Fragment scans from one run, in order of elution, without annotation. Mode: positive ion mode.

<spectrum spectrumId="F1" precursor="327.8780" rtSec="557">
<mz>90.9824 144.9860 146.9118 158.9673 190.9110 192.8764 235.8946 263.8889 280.9045 310.2715</mz>
<intensity>100 5 6 55 6 5 6 14 7 6</intensity>
</spectrum>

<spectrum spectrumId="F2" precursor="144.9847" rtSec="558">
<mz>103.9592 121.9698 123.9688 131.9659 144.9876</mz>
<intensity>3 100 6 19 39</intensity>
</spectrum>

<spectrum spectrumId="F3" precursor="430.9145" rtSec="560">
<mz>80.9529 90.9826 158.9673 226.9546 228.9748 261.0906 362.9248 377.1788 429.3188 429.3671</mz>
<intensity>11 49 21 100 8 12 15 10 17 12</intensity>
</spectrum>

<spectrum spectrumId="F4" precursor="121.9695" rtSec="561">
<mz>120.9765 121.9706 122.0747</mz>
<intensity>18 100 9</intensity>
</spectrum>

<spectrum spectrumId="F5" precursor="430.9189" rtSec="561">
<mz>89.0033 90.9823 122.1158 149.1008 158.9698 184.8963 226.9545 388.8528 428.3115 429.2813</mz>
<intensity>12 26 11 10 44 12 100 10 11 28</intensity>
</spectrum>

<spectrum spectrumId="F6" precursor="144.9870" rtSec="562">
<mz>121.9709 123.9730 131.9650 144.9857</mz>
<intensity>100 4 13 29</intensity>
</spectrum>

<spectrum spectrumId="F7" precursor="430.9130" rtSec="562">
<mz>90.9303 90.9828 158.9673 165.0983 173.1346 190.9102 226.9538 411.3789 429.2964 429.3840</mz>
<intensity>7 10 39 10 6 9 100 7 12 6</intensity>
</spectrum>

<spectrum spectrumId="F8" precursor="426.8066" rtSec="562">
<mz>90.9831 146.0779 165.0896 184.8842 190.9041 226.9536 243.0087 247.8830 374.7588 386.7705</mz>
<intensity>100 11 9 11 26 17 8 8 9 9</intensity>
</spectrum>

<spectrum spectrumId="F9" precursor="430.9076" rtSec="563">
<mz>90.9834 158.9668 159.9619 165.0895 193.0710 226.9523 252.8835 295.8904 362.9306 429.3734</mz>
<intensity>24 23 9 15 9 100 9 9 9 27</intensity>
</spectrum>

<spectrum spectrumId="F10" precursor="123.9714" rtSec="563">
<mz>115.9669 123.9697</mz>
<intensity>16 100</intensity>
</spectrum>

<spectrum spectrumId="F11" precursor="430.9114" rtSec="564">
<mz>90.9815 158.9678 165.0948 182.9063 222.9751 226.9548 294.9368 428.2867 429.3254 429.3679</mz>
<intensity>55 18 13 14 12 100 12 12 12 27</intensity>
</spectrum>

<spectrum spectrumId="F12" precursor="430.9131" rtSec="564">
<mz>90.9821 92.9869 158.9702 165.0956 226.9541 226.9942 429.2476 429.2813 429.3728 429.4066</mz>
<intensity>35 5 12 8 100 5 8 13 18 8</intensity>
</spectrum>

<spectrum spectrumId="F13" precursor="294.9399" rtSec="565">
<mz>87.9941 90.9817 158.9684 159.9702 180.9859 221.1798 226.9164 226.9539 230.9699 240.9977</mz>
<intensity>8 100 73 6 5 6 10 76 9 6</intensity>
</spectrum>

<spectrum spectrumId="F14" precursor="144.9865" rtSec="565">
<mz>121.9707 123.9689 131.9682 144.9860</mz>
<intensity>100 5 11 29</intensity>
</spectrum>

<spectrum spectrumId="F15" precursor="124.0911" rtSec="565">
<mz>83.0637 84.0477 84.0608 107.0589 115.9702 124.0912</mz>
<intensity>2 1 1 2 1 100</intensity>
</spectrum>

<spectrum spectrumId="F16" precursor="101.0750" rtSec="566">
<mz>100.0811 100.1164 101.0332 101.0760</mz>
<intensity>5 11 4 100</intensity>
</spectrum>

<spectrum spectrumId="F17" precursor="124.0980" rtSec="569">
<mz>83.0671 84.0518</mz>
<intensity>100 82</intensity>
</spectrum>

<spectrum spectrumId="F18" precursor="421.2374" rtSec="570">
<mz>146.9851 158.9578 216.9216 217.2657 221.0621 229.1597 321.1439 338.9357 354.9952 383.0010</mz>
<intensity>26 14 22 15 14 13 100 14 18 13</intensity>
</spectrum>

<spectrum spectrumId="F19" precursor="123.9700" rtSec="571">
<mz>83.0646 122.0773 123.9682</mz>
<intensity>19 24 100</intensity>
</spectrum>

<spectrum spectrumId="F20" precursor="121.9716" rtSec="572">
<mz>91.0618 98.9553 121.9705</mz>
<intensity>6 10 100</intensity>
</spectrum>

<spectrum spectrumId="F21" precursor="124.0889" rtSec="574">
<mz>83.0691 108.0507 108.0712 115.9682 124.0918</mz>
<intensity>2 1 1 1 100</intensity>
</spectrum>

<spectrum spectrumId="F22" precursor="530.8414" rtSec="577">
<mz>90.9813 158.9695 186.9898 200.9521 216.8908 216.9220 226.9556 296.8710 362.9289 529.1982</mz>
<intensity>15 28 3 8 4 5 100 4 4 4</intensity>
</spectrum>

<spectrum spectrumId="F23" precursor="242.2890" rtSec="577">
<mz>85.1053 90.9806 107.9669 127.1481 132.9934 134.0785 155.1777 175.0041 226.1319 242.2850</mz>
<intensity>8 4 11 6 3 4 4 3 5 100</intensity>
</spectrum>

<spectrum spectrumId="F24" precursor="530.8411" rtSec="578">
<mz>90.9820 158.9653 190.9083 226.9543 294.9483 296.8586 328.2292 362.9305</mz>
<intensity>25 23 4 100 4 3 3 7</intensity>
</spectrum>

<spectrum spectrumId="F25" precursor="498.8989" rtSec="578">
<mz>90.9831 158.9676 171.0191 181.1630 191.0257 226.9544 255.1235 294.9685 302.9097 432.9714</mz>
<intensity>46 48 8 8 9 100 8 9 9 13</intensity>
</spectrum>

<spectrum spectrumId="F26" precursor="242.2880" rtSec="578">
<mz>85.1065 90.9819 107.9709 133.9819 143.9734 175.0253 182.0879 184.8752 234.8810 242.2867</mz>
<intensity>6 8 15 4 5 5 5 3 6 100</intensity>
</spectrum>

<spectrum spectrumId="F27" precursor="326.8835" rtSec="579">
<mz>90.9819 120.9968 158.9687 159.9639 190.8735 190.9012 218.9209 251.9105 263.8918 284.9489</mz>
<intensity>100 4 48 3 4 4 3 5 3 3</intensity>
</spectrum>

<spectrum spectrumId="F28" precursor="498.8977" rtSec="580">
<mz>90.9815 158.9678 184.8918 206.9442 226.9550 228.9521 346.8040 362.9242 480.2170 496.8102</mz>
<intensity>27 45 17 9 100 9 8 18 8 8</intensity>
</spectrum>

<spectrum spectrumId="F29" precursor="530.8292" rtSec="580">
<mz>90.9811 158.9714 185.8900 200.9518 206.1501 226.9537 227.9556 287.1705 362.9238 528.5602</mz>
<intensity>28 20 4 6 5 100 5 6 16 5</intensity>
</spectrum>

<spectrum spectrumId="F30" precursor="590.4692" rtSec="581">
<mz>90.9818 158.9676 216.9261 226.9485 284.8165 352.8968 587.5032 587.5466 588.5582 590.4763</mz>
<intensity>12 15 19 14 7 7 9 29 19 100</intensity>
</spectrum>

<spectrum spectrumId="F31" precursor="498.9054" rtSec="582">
<mz>90.9839 132.1009 158.9660 223.0964 226.9149 226.9547 252.8934 361.0881 362.9301 496.8304</mz>
<intensity>35 8 35 7 12 100 7 7 20 11</intensity>
</spectrum>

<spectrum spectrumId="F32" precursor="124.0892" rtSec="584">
<mz>83.0699 107.0647 124.0918</mz>
<intensity>3 1 100</intensity>
</spectrum>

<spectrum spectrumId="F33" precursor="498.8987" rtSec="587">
<mz>90.9839 101.0787 158.9686 170.0356 226.9554 265.0615 294.9437 362.9282 433.0003 496.8358</mz>
<intensity>43 9 24 6 100 7 10 11 6 6</intensity>
</spectrum>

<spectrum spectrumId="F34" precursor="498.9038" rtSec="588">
<mz>90.9828 158.9677 159.9694 226.9553 294.9299 295.9563 362.9154 433.0234 496.3367 497.3535</mz>
<intensity>41 42 7 100 6 6 8 5 8 5</intensity>
</spectrum>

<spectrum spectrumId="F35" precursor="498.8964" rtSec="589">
<mz>90.9835 158.9691 179.1104 191.8763 226.9528 227.9541 228.9469 294.9404 362.9313 496.3512</mz>
<intensity>52 12 6 6 100 9 11 11 17 8</intensity>
</spectrum>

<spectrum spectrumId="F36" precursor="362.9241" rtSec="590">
<mz>90.9822 158.9680 159.9696 226.9559 227.9552 291.2079</mz>
<intensity>100 58 3 86 6 3</intensity>
</spectrum>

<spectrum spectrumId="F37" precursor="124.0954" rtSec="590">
<mz>123.0615 123.0964 123.9696 124.0908</mz>
<intensity>1 12 5 100</intensity>
</spectrum>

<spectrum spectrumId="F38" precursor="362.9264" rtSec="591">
<mz>90.9828 158.9675 226.9539 322.9801</mz>
<intensity>49 46 100 4</intensity>
</spectrum>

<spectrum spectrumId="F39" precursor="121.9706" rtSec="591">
<mz>103.9593 110.0142 121.9713</mz>
<intensity>7 5 100</intensity>
</spectrum>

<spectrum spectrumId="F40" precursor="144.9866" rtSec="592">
<mz>121.9702 122.9761 123.9708 131.9678 144.9850</mz>
<intensity>100 4 4 10 23</intensity>
</spectrum>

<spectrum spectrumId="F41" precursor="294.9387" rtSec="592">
<mz>90.9819 158.1502 158.9674 159.9731 199.9934 226.9539 237.1095 254.2848 259.1852 293.2189</mz>
<intensity>100 4 78 8 3 89 7 5 4 4</intensity>
</spectrum>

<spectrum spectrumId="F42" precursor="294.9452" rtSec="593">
<mz>80.9546 90.9480 90.9820 123.0448 158.9682 159.9680 179.1047 226.9550 229.0405</mz>
<intensity>3 4 100 4 88 8 5 63 3</intensity>
</spectrum>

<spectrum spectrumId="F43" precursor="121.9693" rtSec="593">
<mz>80.9435 121.9709</mz>
<intensity>7 100</intensity>
</spectrum>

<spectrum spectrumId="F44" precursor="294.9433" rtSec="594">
<mz>90.9822 91.9815 111.1209 158.9669 160.9764 195.0999 226.9284 226.9548 227.9660 293.1465</mz>
<intensity>100 3 4 72 8 6 8 63 6 6</intensity>
</spectrum>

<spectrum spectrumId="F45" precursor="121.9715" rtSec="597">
<mz>120.9717 121.9418 121.9697 122.1007</mz>
<intensity>12 10 100 30</intensity>
</spectrum>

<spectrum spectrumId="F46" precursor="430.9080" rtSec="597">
<mz>90.9823 158.9674 226.9074 226.9541 227.9597 294.9388</mz>
<intensity>18 27 3 100 3 4</intensity>
</spectrum>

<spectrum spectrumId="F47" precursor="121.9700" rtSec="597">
<mz>113.9698 121.9713</mz>
<intensity>7 100</intensity>
</spectrum>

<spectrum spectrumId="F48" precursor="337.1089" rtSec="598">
<mz>132.9911 158.9694 160.0812 184.8772 184.9013 188.9179 202.0511 270.9763 335.1446 337.1063</mz>
<intensity>8 4 4 4 5 6 6 6 5 100</intensity>
</spectrum>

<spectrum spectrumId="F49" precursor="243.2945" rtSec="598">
<mz>85.1070 90.9811 106.9543 107.9699 151.9942 158.9689 204.1247 212.1663 228.8972 243.2912</mz>
<intensity>19 41 19 55 16 21 14 15 12 100</intensity>
</spectrum>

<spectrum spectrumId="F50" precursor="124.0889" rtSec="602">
<mz>121.9681 124.0916</mz>
<intensity>1 100</intensity>
</spectrum>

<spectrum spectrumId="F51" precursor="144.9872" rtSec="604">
<mz>121.9707 131.9674 144.9853</mz>
<intensity>100 10 22</intensity>
</spectrum>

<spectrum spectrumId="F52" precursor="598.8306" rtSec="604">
<mz>90.9837 158.9684 226.9522 227.9593 233.0364 242.9632 294.9432 362.9264 430.9159 530.8753</mz>
<intensity>33 30 100 14 9 7 11 48 19 12</intensity>
</spectrum>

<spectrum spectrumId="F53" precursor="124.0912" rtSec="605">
<mz>83.0676 107.0607 121.0777 124.0907</mz>
<intensity>1 1 1 100</intensity>
</spectrum>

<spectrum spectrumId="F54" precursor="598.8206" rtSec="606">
<mz>90.9810 132.9750 158.9661 226.9543 227.9589 235.9572 294.9379 362.9285 394.9291 596.3868</mz>
<intensity>18 9 21 100 10 8 19 31 7 9</intensity>
</spectrum>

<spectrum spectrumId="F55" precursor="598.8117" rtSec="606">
<mz>90.9832 120.9919 147.9228 158.9174 158.9669 184.8988 226.9538 294.9440 362.9286 430.9164</mz>
<intensity>26 11 7 7 37 12 100 16 21 8</intensity>
</spectrum>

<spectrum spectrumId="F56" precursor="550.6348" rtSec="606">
<mz>90.9821 171.1206 190.0596 200.9561 226.9571 243.9438 298.3447 299.3509 478.8868 550.6288</mz>
<intensity>8 3 4 4 8 5 14 8 4 100</intensity>
</spectrum>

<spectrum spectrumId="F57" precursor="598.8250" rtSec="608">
<mz>90.9829 158.9686 216.9222 226.9527 227.9542 260.9313 294.9419 362.9262 430.9207 459.0145</mz>
<intensity>22 55 8 100 10 7 37 46 12 8</intensity>
</spectrum>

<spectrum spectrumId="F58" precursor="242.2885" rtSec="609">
<mz>85.1012 86.1071 107.9707 127.1530 133.9769 172.9827 242.2868</mz>
<intensity>4 4 30 5 3 4 100</intensity>
</spectrum>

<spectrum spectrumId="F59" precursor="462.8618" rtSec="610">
<mz>90.9818 107.9712 158.9679 178.9986 189.0523 226.9552 227.9624 262.9934 326.8712 399.0211</mz>
<intensity>62 4 66 6 5 100 6 4 6 5</intensity>
</spectrum>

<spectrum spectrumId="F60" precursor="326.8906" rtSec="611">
<mz>90.9818 122.9906 158.9132 158.9442 158.9677 172.9817 176.0357 190.9025 192.9054 261.8844</mz>
<intensity>100 4 4 6 53 4 4 16 6 3</intensity>
</spectrum>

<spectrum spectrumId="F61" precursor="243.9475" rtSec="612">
<mz>85.1077 90.9804 106.9550 107.9791 133.9766 141.1672 148.0902 161.9758 219.0074 242.2877</mz>
<intensity>8 18 6 5 4 6 6 5 5 100</intensity>
</spectrum>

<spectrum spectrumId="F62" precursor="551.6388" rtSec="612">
<mz>155.8222 158.9677 226.9539 255.0708 298.3483 299.3604 300.3508 480.9813 530.8630 551.6330</mz>
<intensity>6 8 11 8 26 6 6 13 6 100</intensity>
</spectrum>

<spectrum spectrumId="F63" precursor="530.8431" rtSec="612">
<mz>90.9822 158.9688 226.8915 226.9549 256.9607 294.9457</mz>
<intensity>30 17 4 100 3 4</intensity>
</spectrum>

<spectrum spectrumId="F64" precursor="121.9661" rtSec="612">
<mz>121.9705 122.0621 122.0785 122.1057</mz>
<intensity>100 15 9 17</intensity>
</spectrum>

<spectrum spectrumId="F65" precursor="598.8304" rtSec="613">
<mz>90.9816 158.9684 184.9736 226.9539 259.8894 294.9422 362.9304 430.9182 432.9914 596.5862</mz>
<intensity>11 34 5 100 6 19 13 8 8 7</intensity>
</spectrum>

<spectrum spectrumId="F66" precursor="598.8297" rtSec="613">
<mz>90.9842 158.9693 195.9730 226.9530 227.9609 294.9374 362.9232 430.9102 465.0032 595.3870</mz>
<intensity>31 41 8 100 10 9 18 6 7 7</intensity>
</spectrum>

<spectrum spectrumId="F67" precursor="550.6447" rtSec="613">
<mz>207.0254 281.0721 298.3501 381.1905 412.2266 416.9818 418.8896 484.9109 536.5338 548.5352</mz>
<intensity>18 19 100 17 17 21 17 18 19 20</intensity>
</spectrum>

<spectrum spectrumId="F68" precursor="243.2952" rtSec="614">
<mz>85.1055 106.9538 107.0357 107.9713 125.9842 133.9719 174.0125 175.0428 175.9571 215.1359</mz>
<intensity>15 14 20 100 17 15 22 16 26 24</intensity>
</spectrum>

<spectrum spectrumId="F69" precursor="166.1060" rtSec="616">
<mz>124.0880 125.0863 138.1081 149.0604 166.1031</mz>
<intensity>25 10 9 6 100</intensity>
</spectrum>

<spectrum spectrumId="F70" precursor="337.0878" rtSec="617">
<mz>134.9715 134.9932 158.9744 196.0093 199.1228 200.9566 224.0977 237.0769 268.9902 334.1562</mz>
<intensity>33 39 39 35 47 100 32 33 67 42</intensity>
</spectrum>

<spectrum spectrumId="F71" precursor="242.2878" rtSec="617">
<mz>85.1054 90.9669 90.9802 107.9713 123.0433 173.1127 175.9601 197.1243 212.2328 242.2872</mz>
<intensity>5 3 3 13 5 4 4 3 3 100</intensity>
</spectrum>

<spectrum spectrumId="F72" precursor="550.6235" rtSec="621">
<mz>158.9685 198.9583 276.9761 298.3497 483.0067 485.0663 505.2328 547.3682 548.6027 550.6298</mz>
<intensity>4 3 2 12 3 2 2 3 2 100</intensity>
</spectrum>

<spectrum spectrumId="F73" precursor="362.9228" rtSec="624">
<mz>90.8901 90.9563 90.9820 158.9443 158.9681 226.9530 235.0064 279.2591</mz>
<intensity>3 4 100 5 79 92 3 3</intensity>
</spectrum>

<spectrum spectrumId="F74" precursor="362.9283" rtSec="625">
<mz>90.9820 158.9678 159.9711 160.9729 226.9543 228.9608 293.0547 361.1430</mz>
<intensity>100 62 4 6 97 5 4 4</intensity>
</spectrum>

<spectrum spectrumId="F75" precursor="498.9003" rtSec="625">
<mz>90.9818 158.9683 226.9534 227.9522 362.9249 430.9164 497.3408</mz>
<intensity>12 29 100 4 8 4 3</intensity>
</spectrum>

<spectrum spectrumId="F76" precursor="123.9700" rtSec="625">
<mz>83.0668 84.0523 100.9513 123.9682</mz>
<intensity>23 7 8 100</intensity>
</spectrum>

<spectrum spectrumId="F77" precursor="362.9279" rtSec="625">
<mz>90.9820 91.0080 158.9680 191.8717 226.9538 294.9337</mz>
<intensity>89 3 75 4 100 8</intensity>
</spectrum>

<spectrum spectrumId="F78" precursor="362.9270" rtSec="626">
<mz>90.9818 158.9662 159.9677 226.9549 227.0844 227.9561 295.0150</mz>
<intensity>88 67 8 100 4 5 3</intensity>
</spectrum>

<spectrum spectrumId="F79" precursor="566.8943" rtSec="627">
<mz>90.9843 158.9696 226.9546 227.9572 264.2737 294.9379 362.9287 430.9171 548.5361 549.5397</mz>
<intensity>19 29 100 10 47 18 66 39 49 15</intensity>
</spectrum>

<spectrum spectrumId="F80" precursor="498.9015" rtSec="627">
<mz>90.9823 158.9679 226.9545 227.9556 294.9404 362.9296 430.9218</mz>
<intensity>25 21 100 4 7 12 4</intensity>
</spectrum>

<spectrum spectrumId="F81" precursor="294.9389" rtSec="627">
<mz>90.9822 158.9680 226.9540 293.1515</mz>
<intensity>100 86 36 5</intensity>
</spectrum>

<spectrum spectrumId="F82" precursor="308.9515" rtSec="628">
<mz>90.9815 172.9205 232.0016 238.9483 240.9600 241.0128 241.0419 266.9964 268.9992 307.1551</mz>
<intensity>100 34 41 51 29 34 25 53 32 47</intensity>
</spectrum>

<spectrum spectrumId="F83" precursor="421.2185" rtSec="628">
<mz>80.9541 185.0282 211.1033 216.9227 218.9234 226.9564 321.1466 351.0014 352.9088 419.2737</mz>
<intensity>67 21 19 48 22 100 43 20 21 24</intensity>
</spectrum>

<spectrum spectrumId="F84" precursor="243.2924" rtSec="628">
<mz>85.1063 107.9729 115.9632 152.9915 175.9499 179.9833 221.1203 228.8991 240.2914 243.2910</mz>
<intensity>98 67 35 24 35 29 29 23 27 100</intensity>
</spectrum>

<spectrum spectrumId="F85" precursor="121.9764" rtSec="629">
<mz>80.0585 100.9530</mz>
<intensity>100 95</intensity>
</spectrum>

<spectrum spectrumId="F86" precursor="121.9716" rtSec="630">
<mz>121.0954 121.9387 121.9714 122.0815 122.1003 122.1270</mz>
<intensity>3 3 100 3 9 4</intensity>
</spectrum>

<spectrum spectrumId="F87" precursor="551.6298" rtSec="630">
<mz>117.0959 226.9451 255.0570 276.9516 287.1627 298.3556 299.3488 413.2629 487.1384 551.6354</mz>
<intensity>4 8 5 4 4 13 7 5 4 100</intensity>
</spectrum>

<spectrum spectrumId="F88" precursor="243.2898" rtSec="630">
<mz>90.9820 99.1213 107.9723 159.0915 161.9750 176.0335 184.8864 200.0753 201.0330 243.2908</mz>
<intensity>25 15 62 10 17 9 12 13 15 100</intensity>
</spectrum>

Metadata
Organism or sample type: Homo sapiens
Instrument: impact
Study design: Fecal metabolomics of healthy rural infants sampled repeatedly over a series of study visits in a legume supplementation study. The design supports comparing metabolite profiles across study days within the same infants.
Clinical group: healthy
Method: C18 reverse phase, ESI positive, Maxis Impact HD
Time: day 12
Extract: ethanol-water (9:1)
Material: feces
Dataset: Malawi Legume Study
Accession: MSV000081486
